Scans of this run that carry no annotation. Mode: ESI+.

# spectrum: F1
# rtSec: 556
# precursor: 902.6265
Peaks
1. 115.0750:1
2. 117.0916:1
3. 226.9521:4
4. 271.1517:1
5. 331.2180:1
6. 337.1089:1
7. 362.9345:1
8. 389.2661:1
9. 430.9120:1
10. 563.3719:1
11. 564.3892:1
12. 566.8929:1
13. 587.5520:1
14. 679.4627:1
15. 737.5057:1
16. 738.5196:1
17. 795.5446:1
18. 796.5569:1
19. 842.2750:1
20. 872.5830:1
21. 873.5991:1
22. 874.1118:1
23. 874.5966:1
24. 880.6026:1
25. 880.9501:1
26. 898.8956:1
27. 899.6447:1
28. 899.9578:1
29. 900.0695:1
30. 900.1500:5
31. 900.2845:1
32. 900.6533:6
33. 902.6246:100

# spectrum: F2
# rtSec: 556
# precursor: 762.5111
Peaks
1. 99.0810:5
2. 101.0708:5
3. 157.1234:7
4. 158.9660:6
5. 175.1304:5
6. 184.8908:3
7. 216.9254:4
8. 226.9518:8
9. 286.8585:3
10. 362.9259:3
11. 488.7770:5
12. 488.8760:3
13. 556.8708:3
14. 677.4409:3
15. 679.4680:6
16. 718.4828:3
17. 719.9733:3
18. 727.9584:3
19. 737.5085:3
20. 739.5096:5
21. 739.9984:3
22. 757.1975:3
23. 759.0225:3
24. 760.0309:8
25. 760.5092:3
26. 760.5598:5
27. 762.5161:100

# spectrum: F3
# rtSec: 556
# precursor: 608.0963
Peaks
1. 87.0425:35
2. 158.9662:58
3. 175.1324:33
4. 186.1212:100
5. 200.9500:63
6. 213.1097:32
7. 228.8173:34
8. 233.1759:37
9. 247.8342:71
10. 267.1769:91
11. 331.2082:37
12. 336.9249:36
13. 380.2386:33
14. 387.2442:31
15. 389.2529:61
16. 467.2995:31
17. 525.3561:52
18. 563.3774:40
19. 581.1680:33
20. 605.4337:61
21. 608.0889:47

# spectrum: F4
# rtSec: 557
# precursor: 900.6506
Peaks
1. 101.0984:15
2. 115.0774:25
3. 158.9671:18
4. 226.9508:100
5. 320.8708:15
6. 362.9223:15
7. 430.9120:36
8. 447.2950:17
9. 498.9029:31
10. 505.3318:17
11. 563.3600:14
12. 587.5509:40
13. 603.4016:16
14. 679.4537:15
15. 680.4622:18
16. 737.5022:16
17. 738.4974:20
18. 795.5269:22
19. 815.5142:19
20. 835.5893:14
21. 841.5974:27
22. 853.5917:21
23. 872.5873:14
24. 879.1135:17
25. 880.6143:15
26. 896.6602:16
27. 898.0715:14
28. 900.6489:96

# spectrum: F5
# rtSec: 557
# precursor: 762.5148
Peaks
1. 92.9278:3
2. 99.0789:3
3. 101.0720:7
4. 158.9654:5
5. 184.8873:3
6. 226.9510:13
7. 352.7963:5
8. 352.8929:4
9. 430.9212:3
10. 431.9398:3
11. 447.9062:3
12. 612.4088:3
13. 624.8719:3
14. 706.4803:3
15. 737.5080:4
16. 739.5090:9
17. 758.5396:2
18. 759.5094:3
19. 759.5902:3
20. 760.0356:5
21. 760.5378:5
22. 762.5109:100

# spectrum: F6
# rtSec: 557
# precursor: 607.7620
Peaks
1. 186.1243:57
2. 215.1466:54
3. 226.9525:45
4. 247.8323:64
5. 248.1599:48
6. 267.1743:39
7. 286.8603:43
8. 305.8737:39
9. 313.1968:36
10. 371.2341:45
11. 389.2521:39
12. 409.2757:77
13. 505.3382:100
14. 563.3705:45
15. 564.3754:41
16. 593.3248:38
17. 604.4033:45
18. 605.4132:39

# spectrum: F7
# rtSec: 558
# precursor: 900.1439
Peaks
1. 115.0742:7
2. 158.9660:7
3. 175.1317:9
4. 226.9517:24
5. 271.1507:7
6. 302.2043:9
7. 389.2543:11
8. 430.9153:7
9. 447.2973:16
10. 505.3412:13
11. 563.3672:12
12. 621.4200:15
13. 679.4606:10
14. 737.5143:17
15. 738.5048:7
16. 795.5416:9
17. 796.5362:6
18. 841.9149:7
19. 842.2524:12
20. 842.6074:7
21. 853.5943:7
22. 854.5928:8
23. 872.5803:7
24. 873.0823:7
25. 897.5925:7
26. 900.1459:100

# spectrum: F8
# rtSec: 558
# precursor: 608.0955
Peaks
1. 186.1241:70
2. 200.9514:54
3. 215.1427:37
4. 226.9527:45
5. 244.1680:55
6. 247.8274:55
7. 267.1317:35
8. 302.2064:71
9. 387.2359:49
10. 389.2486:100
11. 400.2644:41
12. 429.2779:41
13. 437.2842:49
14. 438.2915:35
15. 447.2928:85
16. 467.3098:44
17. 505.3379:68
18. 525.3620:35
19. 563.3730:76
20. 605.4319:48

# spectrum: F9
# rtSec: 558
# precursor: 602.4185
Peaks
1. 81.0306:41
2. 90.9758:13
3. 99.0801:10
4. 115.0753:19
5. 117.0887:16
6. 158.9644:41
7. 175.1341:18
8. 186.1277:19
9. 226.9485:48
10. 244.1618:28
11. 247.8316:10
12. 248.1567:10
13. 273.1906:18
14. 298.9720:10
15. 302.2116:14
16. 313.2042:24
17. 351.7114:11
18. 362.9308:27
19. 389.2489:13
20. 409.7714:13
21. 458.3082:9
22. 466.2994:11
23. 467.3341:12
24. 488.7827:10
25. 496.3387:12
26. 505.3385:18
27. 525.3452:12
28. 599.4035:57
29. 599.7357:100
30. 600.0645:44
31. 600.4125:31
32. 600.7383:11

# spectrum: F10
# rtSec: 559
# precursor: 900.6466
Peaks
1. 117.0909:19
2. 226.9518:42
3. 233.1747:11
4. 331.1994:12
5. 387.2416:12
6. 389.2528:22
7. 447.2994:25
8. 503.3207:15
9. 505.3322:46
10. 561.3536:28
11. 563.3782:23
12. 587.5613:16
13. 621.4166:42
14. 679.4555:26
15. 680.4547:12
16. 735.4888:13
17. 737.5045:32
18. 795.5489:22
19. 842.5698:11
20. 851.5743:11
21. 853.5956:21
22. 872.5804:51
23. 898.9371:17
24. 899.1239:24
25. 900.6390:100

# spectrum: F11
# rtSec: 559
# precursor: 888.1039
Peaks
1. 81.0326:5
2. 87.0457:4
3. 90.9768:3
4. 157.1220:4
5. 158.9651:3
6. 159.1381:7
7. 177.0483:4
8. 226.9527:16
9. 233.1829:4
10. 302.2081:5
11. 313.2041:3
12. 354.8984:3
13. 380.7659:3
14. 447.2899:10
15. 505.3310:4
16. 561.3716:3
17. 563.3841:3
18. 679.4709:7
19. 735.4827:4
20. 795.5441:6
21. 796.5571:3
22. 835.5906:4
23. 841.5836:3
24. 847.7831:4
25. 852.5759:4
26. 863.1343:3
27. 863.5897:3
28. 864.6068:6
29. 865.0961:10
30. 885.1254:10
31. 885.2651:3
32. 885.6215:4
33. 885.9583:4
34. 886.1336:3
35. 886.5990:18
36. 888.1074:100

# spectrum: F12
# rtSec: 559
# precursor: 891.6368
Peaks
1. 117.0893:4
2. 157.1238:5
3. 175.1326:7
4. 215.1423:6
5. 216.9235:4
6. 226.9514:11
7. 244.1658:8
8. 273.1887:11
9. 302.2034:4
10. 303.2105:4
11. 331.2206:5
12. 447.2968:8
13. 505.3343:5
14. 534.3757:4
15. 563.3706:15
16. 621.4136:6
17. 679.4594:6
18. 680.4623:5
19. 737.5055:5
20. 795.5340:8
21. 836.0773:4
22. 841.9216:6
23. 853.5680:5
24. 864.5995:6
25. 865.0998:12
26. 865.6068:5
27. 887.0955:6
28. 887.4950:4
29. 887.6029:73
30. 887.8864:4
31. 888.0163:5
32. 888.1049:100
33. 888.5168:5
34. 888.6088:53
35. 889.1108:24
36. 889.5991:10

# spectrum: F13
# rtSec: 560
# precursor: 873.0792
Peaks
1. 87.0442:3
2. 226.9507:3
3. 287.1857:1
4. 429.2880:1
5. 430.9178:1
6. 503.3222:1
7. 566.8857:1
8. 573.3629:1
9. 589.3821:1
10. 591.3802:1
11. 634.8830:1
12. 732.8417:1
13. 820.5419:1
14. 821.0723:1
15. 827.0667:1
16. 841.9079:1
17. 843.5557:1
18. 849.5104:1
19. 849.5756:5
20. 850.0780:7
21. 850.5737:3
22. 851.0788:2
23. 870.1033:10
24. 870.5999:10
25. 871.1025:5
26. 871.2673:1
27. 873.0810:100

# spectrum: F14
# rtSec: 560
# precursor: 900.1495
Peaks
1. 99.0814:21
2. 117.0900:17
3. 226.9529:40
4. 331.2050:16
5. 371.2382:11
6. 389.2521:36
7. 445.2792:20
8. 447.2949:18
9. 503.3158:16
10. 505.3349:41
11. 563.3723:39
12. 587.5520:14
13. 621.4185:28
14. 679.4622:30
15. 680.4745:21
16. 737.4983:32
17. 795.5420:22
18. 842.2518:21
19. 853.5857:18
20. 854.5947:11
21. 872.5814:30
22. 873.0751:17
23. 880.6469:13
24. 897.6099:13
25. 898.1742:10
26. 900.1444:100

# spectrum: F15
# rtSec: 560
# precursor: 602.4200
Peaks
1. 81.0306:35
2. 90.9753:10
3. 97.0659:9
4. 115.0771:12
5. 117.0915:30
6. 158.9673:18
7. 175.1400:14
8. 184.8935:11
9. 186.1260:15
10. 226.9506:40
11. 228.8221:10
12. 233.1721:10
13. 244.1638:21
14. 247.8313:30
15. 248.1608:12
16. 267.1783:37
17. 273.1888:28
18. 284.8081:12
19. 294.9335:12
20. 313.1959:10
21. 322.2058:11
22. 331.2178:13
23. 332.2156:10
24. 351.7289:16
25. 389.2554:32
26. 409.2703:20
27. 409.7763:10
28. 438.7804:17
29. 447.2902:12
30. 448.2982:11
31. 545.3724:9
32. 599.0723:16
33. 599.3986:100
34. 599.7367:50
35. 600.0674:45
36. 600.4088:18

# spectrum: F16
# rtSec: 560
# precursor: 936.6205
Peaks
1. 158.9659:3
2. 226.9520:24
3. 227.9574:2
4. 294.9491:3
5. 430.9108:6
6. 502.9243:3
7. 566.8906:3
8. 702.8624:2
9. 879.1147:2
10. 880.9617:3
11. 901.6216:5
12. 902.1144:6
13. 902.4579:2
14. 902.5054:4
15. 902.6241:76
16. 903.1281:100
17. 903.2654:2
18. 903.6280:63
19. 903.7987:2
20. 903.9777:2
21. 904.1271:18
22. 904.5098:3
23. 904.6329:9
24. 932.1350:2
25. 934.1171:3

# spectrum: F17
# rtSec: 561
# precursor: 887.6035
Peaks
1. 87.0436:2
2. 99.0803:4
3. 101.0955:3
4. 115.0740:2
5. 117.0919:9
6. 158.9650:4
7. 166.1307:3
8. 175.1373:2
9. 186.1230:2
10. 215.1483:6
11. 226.9507:6
12. 233.1742:3
13. 244.1615:3
14. 271.1537:3
15. 273.1879:3
16. 291.2153:3
17. 313.1990:2
18. 331.7431:2
19. 371.2450:2
20. 447.2971:6
21. 505.3425:5
22. 621.4155:4
23. 679.4687:3
24. 735.4918:2
25. 737.5090:6
26. 738.5021:3
27. 795.5485:4
28. 835.5905:4
29. 853.5909:2
30. 864.5903:11
31. 865.1086:6
32. 865.6103:3
33. 874.5842:2
34. 885.1281:7
35. 885.6328:5
36. 887.6018:100

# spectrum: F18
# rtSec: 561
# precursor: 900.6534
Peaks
1. 99.0808:28
2. 158.9641:9
3. 226.9504:38
4. 271.1518:15
5. 331.2141:9
6. 371.2382:12
7. 389.2475:21
8. 430.9119:11
9. 445.2791:9
10. 447.2968:22
11. 503.3196:10
12. 505.3376:27
13. 506.3330:10
14. 561.3598:10
15. 563.3724:28
16. 564.3829:9
17. 619.4091:12
18. 621.4152:28
19. 622.4181:10
20. 679.4624:35
21. 737.5098:23
22. 738.5131:16
23. 795.5509:18
24. 796.5375:11
25. 841.9105:20
26. 842.2530:13
27. 853.5762:12
28. 872.5984:13
29. 873.0693:15
30. 892.1301:9
31. 899.1473:12
32. 900.6485:100

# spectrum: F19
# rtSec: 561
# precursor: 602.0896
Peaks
1. 81.0314:37
2. 90.9764:20
3. 157.1053:17
4. 157.1212:12
5. 158.9643:43
6. 175.1329:10
7. 215.1448:15
8. 226.9505:82
9. 227.9560:17
10. 228.8189:19
11. 233.1734:12
12. 247.8276:46
13. 267.1758:19
14. 273.1841:20
15. 286.8615:13
16. 342.2209:15
17. 362.9304:16
18. 371.2407:11
19. 380.2468:29
20. 389.2546:15
21. 408.2636:11
22. 438.2896:13
23. 447.2883:16
24. 448.3052:10
25. 467.3170:16
26. 496.3301:13
27. 496.8296:10
28. 503.3153:15
29. 525.3551:13
30. 563.3761:16
31. 599.0548:16
32. 599.3997:88
33. 599.4525:10
34. 599.7331:100
35. 600.0726:22
36. 600.4092:23

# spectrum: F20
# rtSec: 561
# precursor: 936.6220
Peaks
1. 90.9745:3
2. 158.9733:3
3. 184.8882:3
4. 226.9524:13
5. 243.9359:2
6. 252.8760:2
7. 294.9373:3
8. 362.9284:4
9. 430.9135:4
10. 634.8737:3
11. 872.5831:3
12. 901.1230:2
13. 901.6207:4
14. 902.1065:8
15. 902.4907:2
16. 902.6243:92
17. 903.1272:100
18. 903.3004:3
19. 903.4766:4
20. 903.6290:52
21. 903.7089:2
22. 904.1234:16
23. 904.6264:8
24. 905.6386:2
25. 915.1346:2
26. 932.6349:5
27. 933.1277:2
28. 933.6623:2
29. 936.6123:4

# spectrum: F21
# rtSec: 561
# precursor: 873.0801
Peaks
1. 87.0448:3
2. 157.1218:1
3. 158.9632:1
4. 226.9503:4
5. 341.1984:1
6. 362.9186:1
7. 430.9099:2
8. 486.3462:1
9. 498.9016:1
10. 515.3148:1
11. 566.8889:1
12. 567.9072:1
13. 702.8558:1
14. 704.9539:1
15. 719.4725:1
16. 791.3645:1
17. 820.5371:1
18. 821.0582:1
19. 827.0819:1
20. 841.9426:1
21. 843.5590:1
22. 849.5762:7
23. 850.0766:8
24. 850.5743:2
25. 851.0781:1
26. 851.5695:1
27. 870.0176:1
28. 870.1033:8
29. 870.2469:1
30. 870.6035:7
31. 870.8646:1
32. 871.0367:1
33. 871.1039:6
34. 873.0812:100

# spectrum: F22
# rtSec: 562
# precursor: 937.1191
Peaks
1. 158.9651:4
2. 184.8862:2
3. 226.9511:21
4. 227.9652:2
5. 362.9210:2
6. 430.9151:5
7. 579.9554:3
8. 872.5756:2
9. 901.6266:6
10. 902.1135:4
11. 902.5512:5
12. 902.6257:98
13. 903.1304:100
14. 903.6277:48
15. 904.1343:15
16. 904.6320:8
17. 934.9390:2

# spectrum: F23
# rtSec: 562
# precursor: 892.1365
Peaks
1. 81.0302:6
2. 90.9758:4
3. 99.0817:9
4. 117.0895:10
5. 157.1207:10
6. 158.9645:9
7. 175.1335:10
8. 215.1373:4
9. 226.9494:12
10. 233.1702:4
11. 244.1649:10
12. 273.1855:12
13. 302.2043:6
14. 331.2319:9
15. 360.2495:5
16. 389.2531:8
17. 447.2901:7
18. 505.3349:8
19. 563.3742:10
20. 621.4167:12
21. 677.4420:5
22. 678.4460:4
23. 679.4561:6
24. 737.5007:8
25. 738.5020:5
26. 795.5399:9
27. 853.5758:8
28. 864.5941:5
29. 865.1047:9
30. 865.5993:5
31. 887.6024:37
32. 888.1031:94
33. 888.6047:100
34. 889.1042:41
35. 889.6074:12
36. 890.1245:4

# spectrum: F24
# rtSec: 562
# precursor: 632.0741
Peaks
1. 101.0723:4
2. 158.9674:22
3. 176.1480:3
4. 184.8862:6
5. 190.9012:3
6. 199.0885:3
7. 200.9529:4
8. 208.8945:3
9. 226.9505:45
10. 227.9459:4
11. 258.1641:6
12. 294.9460:5
13. 362.9253:9
14. 383.2641:4
15. 409.2682:4
16. 427.2224:3
17. 429.2799:4
18. 467.3080:3
19. 525.8569:3
20. 557.8145:3
21. 608.0599:5
22. 608.7328:7
23. 609.0817:5
24. 609.4155:100
25. 609.7495:89
26. 609.9836:3
27. 610.0296:6
28. 610.0800:40
29. 610.4162:20
30. 610.7559:6
31. 611.0823:6
32. 611.3625:3
33. 628.7627:8
34. 629.0905:7
35. 629.4133:5
36. 629.7676:4

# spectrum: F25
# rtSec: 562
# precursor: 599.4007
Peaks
1. 81.0678:12
2. 120.9868:12
3. 158.9634:70
4. 175.1286:16
5. 186.1062:14
6. 186.1221:20
7. 216.9216:12
8. 226.9494:79
9. 228.8176:17
10. 247.8369:20
11. 267.1802:21
12. 273.1908:22
13. 286.8560:17
14. 294.9389:12
15. 302.8323:13
16. 351.2286:19
17. 362.9278:24
18. 380.2520:16
19. 380.7509:14
20. 389.2522:26
21. 390.2606:11
22. 418.7854:12
23. 429.2970:15
24. 430.9097:20
25. 438.2838:12
26. 447.2926:18
27. 458.3280:12
28. 467.3152:13
29. 467.8125:12
30. 505.3369:21
31. 524.8536:12
32. 525.3464:13
33. 574.0594:11
34. 583.3809:18
35. 596.3618:13
36. 599.3957:100

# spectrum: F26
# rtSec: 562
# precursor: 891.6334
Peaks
1. 99.0796:5
2. 101.0968:5
3. 117.0909:8
4. 157.1256:6
5. 159.1386:5
6. 175.1332:5
7. 186.1270:4
8. 215.1443:3
9. 226.9464:5
10. 233.1754:6
11. 244.1657:8
12. 273.1842:7
13. 302.2092:11
14. 303.2089:3
15. 331.2324:5
16. 389.2418:4
17. 430.9163:3
18. 447.3011:4
19. 505.3407:5
20. 534.8829:3
21. 563.3800:4
22. 621.4142:4
23. 679.4604:11
24. 737.5010:5
25. 836.0626:3
26. 853.5889:4
27. 864.5996:6
28. 865.0891:5
29. 865.5982:6
30. 866.1154:4
31. 887.6037:82
32. 888.1040:100
33. 888.6076:68
34. 889.1093:19
35. 889.6197:11
36. 890.0923:3

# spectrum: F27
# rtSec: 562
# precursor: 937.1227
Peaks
1. 226.9518:31
2. 252.8758:2
3. 294.9433:3
4. 310.8379:2
5. 320.8694:2
6. 352.8968:2
7. 362.9217:3
8. 430.9178:6
9. 531.1829:2
10. 566.8367:5
11. 566.8798:4
12. 634.8869:3
13. 702.8607:2
14. 764.1935:2
15. 841.9407:2
16. 873.0856:3
17. 883.5945:2
18. 894.7979:2
19. 901.6250:5
20. 901.8144:2
21. 902.1097:7
22. 902.5212:3
23. 902.6262:95
24. 903.0307:5
25. 903.1284:100
26. 903.3124:2
27. 903.6328:43
28. 903.7885:2
29. 904.1400:15
30. 904.4513:3
31. 904.6269:4
32. 932.6523:3
33. 933.5921:2
34. 933.7534:2
35. 935.5797:4
36. 937.1266:7

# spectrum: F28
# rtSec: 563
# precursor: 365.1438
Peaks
1. 87.0456:7
2. 90.9761:100
3. 95.0511:8
4. 129.9854:11
5. 158.9334:8
6. 158.9668:68
7. 184.8861:14
8. 211.2644:6
9. 217.1549:8
10. 226.8772:11
11. 226.9511:92
12. 227.9599:4
13. 228.9578:6
14. 234.0104:5
15. 252.8725:4
16. 362.0722:6
17. 362.4028:4
18. 363.2466:16

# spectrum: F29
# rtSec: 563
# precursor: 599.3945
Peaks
1. 90.9774:14
2. 101.0962:9
3. 117.0909:19
4. 158.9629:36
5. 175.1363:9
6. 184.8911:14
7. 215.1400:26
8. 226.9512:99
9. 227.9507:10
10. 228.8171:9
11. 244.1651:13
12. 247.8285:43
13. 248.1594:11
14. 273.1879:19
15. 294.9372:13
16. 313.1959:14
17. 322.2066:10
18. 345.2218:11
19. 362.9240:32
20. 371.2395:10
21. 380.2455:19
22. 387.2362:9
23. 389.2507:11
24. 408.2622:8
25. 409.2649:24
26. 438.2849:16
27. 438.7846:14
28. 447.2903:23
29. 467.3100:8
30. 467.8167:15
31. 494.3110:8
32. 505.3356:13
33. 506.3340:17
34. 525.3420:9
35. 545.3724:11
36. 599.3988:100

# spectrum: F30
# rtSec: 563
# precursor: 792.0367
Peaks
1. 80.9491:7
2. 98.0691:5
3. 99.0775:9
4. 157.1298:5
5. 160.1970:5
6. 216.9223:19
7. 226.9508:34
8. 252.8786:7
9. 255.0499:6
10. 352.9004:8
11. 353.8058:10
12. 354.9203:5
13. 420.8954:6
14. 430.9324:6
15. 488.7789:5
16. 592.7281:6
17. 660.8300:6
18. 689.4471:5
19. 711.9928:5
20. 747.4954:13
21. 756.5015:7
22. 756.9865:7
23. 757.5037:6
24. 762.8387:5
25. 765.2095:8
26. 768.5419:10
27. 769.0253:7
28. 770.5198:6
29. 777.5326:7
30. 787.8978:5
31. 788.5312:6
32. 789.0659:24
33. 789.5514:8
34. 789.8679:7
35. 790.0558:7
36. 792.0380:100

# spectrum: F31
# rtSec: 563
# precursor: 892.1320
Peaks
1. 99.0802:8
2. 115.0743:6
3. 117.0902:19
4. 158.9662:5
5. 175.1342:7
6. 186.1239:7
7. 215.1452:6
8. 226.9475:12
9. 233.1749:7
10. 244.1670:5
11. 255.1594:6
12. 273.1836:10
13. 302.2056:6
14. 331.2245:9
15. 362.9168:5
16. 389.2575:7
17. 418.2991:5
18. 420.8864:6
19. 447.2953:10
20. 476.3270:5
21. 505.3425:11
22. 505.8755:5
23. 556.8859:5
24. 621.4251:8
25. 679.4570:8
26. 737.5019:16
27. 738.5114:10
28. 795.5482:10
29. 842.9299:5
30. 853.5895:5
31. 865.0989:7
32. 887.6071:24
33. 888.1090:100
34. 888.6069:75
35. 889.1078:31
36. 889.6072:13

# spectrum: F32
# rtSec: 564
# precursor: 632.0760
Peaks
1. 90.9774:13
2. 158.9644:29
3. 226.9522:66
4. 228.9575:3
5. 293.1969:4
6. 294.9369:10
7. 307.9533:4
8. 326.8701:4
9. 327.8787:3
10. 337.1008:6
11. 362.9268:17
12. 380.1955:3
13. 380.7528:5
14. 409.7690:3
15. 426.2216:4
16. 430.9169:13
17. 496.4097:4
18. 498.8956:4
19. 570.4427:3
20. 575.0858:3
21. 591.4752:5
22. 608.7477:3
23. 609.4150:100
24. 609.6221:4
25. 609.7500:68
26. 610.0816:34
27. 610.1382:5
28. 610.4133:21
29. 610.7536:3
30. 628.4246:5
31. 628.7573:48
32. 629.0938:58
33. 629.4286:27
34. 629.5461:4
35. 629.7621:12
36. 630.0980:7

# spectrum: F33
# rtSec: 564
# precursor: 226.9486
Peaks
1. 90.9763:100
2. 91.9805:2
3. 144.1015:7
4. 158.9641:30
5. 184.2061:2
6. 226.9490:3

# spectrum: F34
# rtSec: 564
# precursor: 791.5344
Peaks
1. 157.0992:4
2. 158.9619:12
3. 184.8870:4
4. 216.9238:11
5. 218.9215:7
6. 226.9505:16
7. 252.8742:8
8. 265.9609:4
9. 301.1656:5
10. 352.8136:4
11. 352.8928:6
12. 386.8770:4
13. 388.8561:4
14. 420.8778:7
15. 488.8732:7
16. 490.8688:5
17. 505.0236:4
18. 603.4047:4
19. 610.0949:5
20. 658.6145:6
21. 747.4946:4
22. 756.5203:5
23. 761.7099:4
24. 764.5421:7
25. 764.8440:7
26. 765.1968:10
27. 765.5340:13
28. 768.5209:7
29. 769.0231:7
30. 787.5196:5
31. 788.5359:12
32. 788.8879:4
33. 789.0697:8
34. 789.5724:8
35. 789.8474:8
36. 791.5339:100

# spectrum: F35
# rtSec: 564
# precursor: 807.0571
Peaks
1. 87.0464:4
2. 158.9657:10
3. 186.8947:3
4. 200.9491:4
5. 216.9222:4
6. 226.9503:16
7. 227.9528:5
8. 326.8655:3
9. 430.9182:8
10. 446.7218:3
11. 450.8918:3
12. 498.8891:3
13. 502.9843:3
14. 603.5440:4
15. 706.8250:4
16. 744.1530:3
17. 747.4684:3
18. 764.1923:5
19. 764.5288:3
20. 772.3393:3
21. 777.5113:4
22. 783.5486:6
23. 786.0199:4
24. 799.6788:3
25. 800.1229:4
26. 802.8661:4
27. 803.3347:4
28. 804.0760:4
29. 804.2313:3
30. 804.4050:3
31. 804.5627:5
32. 804.8730:3
33. 805.0765:7
34. 805.3774:4
35. 805.5472:15
36. 807.0585:100

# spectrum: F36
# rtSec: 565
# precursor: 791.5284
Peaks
1. 90.9763:3
2. 115.0881:2
3. 157.1232:2
4. 184.8845:4
5. 200.9562:2
6. 215.1685:4
7. 216.9198:3
8. 226.9507:6
9. 352.8946:4
10. 354.8971:2
11. 362.9199:2
12. 420.8764:3
13. 447.9020:3
14. 488.8644:4
15. 498.9097:2
16. 592.8078:3
17. 624.8357:3
18. 629.0916:2
19. 747.4944:4
20. 753.0091:3
21. 756.4913:3
22. 764.5253:5
23. 764.8621:16
24. 765.2061:7
25. 765.5413:4
26. 768.5233:7
27. 769.0366:6
28. 787.0466:2
29. 788.3514:4
30. 788.8844:2
31. 789.0549:10
32. 789.1628:3
33. 789.5580:8
34. 789.8770:5
35. 789.9425:2
36. 791.5327:100

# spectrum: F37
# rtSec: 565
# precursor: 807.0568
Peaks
1. 90.9762:3
2. 157.1123:4
3. 158.9603:7
4. 200.9524:4
5. 205.0825:3
6. 216.9234:4
7. 226.9509:22
8. 227.9572:3
9. 273.1883:3
10. 331.2022:3
11. 352.8192:4
12. 352.8983:4
13. 362.9148:3
14. 430.9090:3
15. 504.7518:3
16. 615.7333:3
17. 628.7695:3
18. 740.9229:3
19. 764.1729:4
20. 764.4942:4
21. 764.6241:3
22. 765.1976:3
23. 765.4408:3
24. 782.8547:6
25. 783.1904:6
26. 783.5301:7
27. 783.8482:6
28. 784.2259:3
29. 785.5317:4
30. 803.6145:4
31. 804.0005:3
32. 804.0836:9
33. 804.5715:4
34. 805.0998:5
35. 805.5369:16
36. 807.0557:100

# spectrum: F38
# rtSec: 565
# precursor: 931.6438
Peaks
1. 115.0732:3
2. 158.9621:7
3. 218.9133:3
4. 226.9091:3
5. 226.9508:28
6. 284.8115:5
7. 294.9394:8
8. 303.2185:3
9. 313.1931:3
10. 331.2292:3
11. 332.2059:3
12. 362.9066:4
13. 390.9347:3
14. 399.2397:3
15. 556.7650:4
16. 660.8030:3
17. 735.4928:3
18. 770.9005:4
19. 783.4395:3
20. 865.2140:4
21. 880.2720:3
22. 901.5732:3
23. 902.5462:3
24. 902.6246:37
25. 902.8616:3
26. 903.1263:38
27. 903.5277:3
28. 903.6302:12
29. 908.1168:4
30. 908.6691:3
31. 918.2144:4
32. 928.6407:4
33. 928.8592:4
34. 929.1654:7
35. 929.6530:4
36. 931.6471:100

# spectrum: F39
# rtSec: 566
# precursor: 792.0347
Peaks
1. 99.0815:4
2. 157.1182:3
3. 158.9637:4
4. 177.1186:3
5. 216.9234:4
6. 226.9514:34
7. 385.2203:3
8. 420.8942:4
9. 428.2854:3
10. 429.2794:4
11. 430.9047:7
12. 444.2827:3
13. 489.8668:3
14. 490.2371:3
15. 512.8476:3
16. 595.3717:3
17. 683.6566:3
18. 736.4933:3
19. 739.4999:4
20. 740.0391:3
21. 742.5171:4
22. 747.4801:4
23. 747.9816:3
24. 756.4965:3
25. 763.8649:3
26. 765.2029:7
27. 765.5326:3
28. 768.5219:6
29. 768.5954:3
30. 769.0204:10
31. 769.5314:6
32. 789.0582:6
33. 789.5581:5
34. 790.0591:10
35. 790.5203:5
36. 792.0347:100

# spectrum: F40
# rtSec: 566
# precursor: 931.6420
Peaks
1. 81.0331:2
2. 158.9607:2
3. 216.9231:3
4. 226.9548:6
5. 252.8809:2
6. 289.1404:2
7. 294.9511:2
8. 325.1256:1
9. 352.7996:1
10. 362.9244:2
11. 430.9295:2
12. 445.2669:2
13. 448.2164:2
14. 621.4220:1
15. 679.4383:2
16. 698.4665:1
17. 765.6047:2
18. 843.5760:2
19. 901.6002:3
20. 902.0846:3
21. 902.6177:14
22. 902.6946:2
23. 903.0457:1
24. 903.1265:20
25. 903.6175:4
26. 904.1262:4
27. 908.6315:2
28. 911.0289:2
29. 913.2664:2
30. 928.1655:2
31. 929.1096:2
32. 929.1547:2
33. 929.6754:3
34. 930.0648:2
35. 930.1088:3
36. 931.6428:100

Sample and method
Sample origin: Homo sapiens
MS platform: maXis
Sample: material: feces
Dataset: Danone fermentation study
Accession: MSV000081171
